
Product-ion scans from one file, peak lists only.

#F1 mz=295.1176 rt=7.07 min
295.1177;100 | 219.0661;10 | 206.0573;8 | 205.0444;6 | 175.0396;2 | 220.0683;1 | 189.0563;1 | 277.1012;1
